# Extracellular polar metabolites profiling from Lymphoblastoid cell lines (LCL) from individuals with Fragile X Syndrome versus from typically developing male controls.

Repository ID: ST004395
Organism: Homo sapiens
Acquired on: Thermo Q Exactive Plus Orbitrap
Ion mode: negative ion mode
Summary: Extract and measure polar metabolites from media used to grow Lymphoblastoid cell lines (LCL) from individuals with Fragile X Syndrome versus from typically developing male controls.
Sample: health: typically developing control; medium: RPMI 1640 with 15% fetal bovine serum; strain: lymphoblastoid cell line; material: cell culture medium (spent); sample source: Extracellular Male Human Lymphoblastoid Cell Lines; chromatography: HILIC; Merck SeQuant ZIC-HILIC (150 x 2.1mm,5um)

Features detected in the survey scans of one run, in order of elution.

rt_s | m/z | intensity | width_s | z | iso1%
293 | 172.051 | 7.3e4 | 10 | - | -
293 | 164.063 | 6.9e4 | 10 | - | -
293 | 196.903 | 6.4e4 | 16 | - | -
293 | 106.036 | 5.5e4 | 9 | - | -
293 | 166.076 | 5.2e4 | 11 | - | -
293 | 250.996 | 5.2e4 | 9 | - | -
293 | 243.062 | 1.7e5 | 13 | 1 | 6
294 | 136.891 | 1.4e5 | 39 | - | -
294 | 116.070 | 1.1e5 | 23 | - | -
294 | 102.055 | 1.0e5 | 26 | - | -
294 | 316.013 | 8.5e4 | 17 | - | -
294 | 408.141 | 7.3e4 | 10 | 1 | 15
294 | 212.057 | 6.5e4 | 13 | - | -
294 | 338.037 | 6.1e4 | 11 | - | -
294 | 117.045 | 6.1e4 | 10 | - | -
294 | 123.030 | 6.0e4 | 10 | - | -
294 | 187.081 | 5.7e4 | 10 | - | -
294 | 135.894 | 5.2e4 | 16 | - | -
294 | 195.067 | 5.0e4 | 7 | - | -
294 | 141.029 | 4.9e4 | 6 | - | -
294 | 180.041 | 4.9e4 | 7 | - | -
294 | 263.997 | 6.5e4 | 10 | - | -
295 | 100.932 | 3.3e5 | 13 | - | -
295 | 144.029 | 2.7e5 | 17 | - | -
295 | 195.905 | 2.1e5 | 20 | - | -
295 | 117.020 | 1.5e5 | 13 | - | -
295 | 238.002 | 1.5e5 | 14 | 1 | 5
295 | 150.022 | 1.3e5 | 17 | - | -
295 | 379.097 | 1.2e5 | 16 | - | -
295 | 118.926 | 1.0e5 | 24 | - | -
295 | 140.045 | 9.4e4 | 24 | - | -
295 | 220.007 | 9.3e4 | 11 | - | -
295 | 279.083 | 7.1e4 | 11 | - | -
295 | 136.014 | 7.0e4 | 26 | - | -
295 | 126.030 | 6.9e4 | 26 | - | -
295 | 167.057 | 6.6e4 | 24 | - | -
295 | 139.014 | 5.8e4 | 23 | - | -
295 | 410.157 | 5.8e4 | 11 | - | -
296 | 306.058 | 2.9e5 | 13 | 1 | 14
297 | 115.919 | 3.7e5 | 13 | - | -
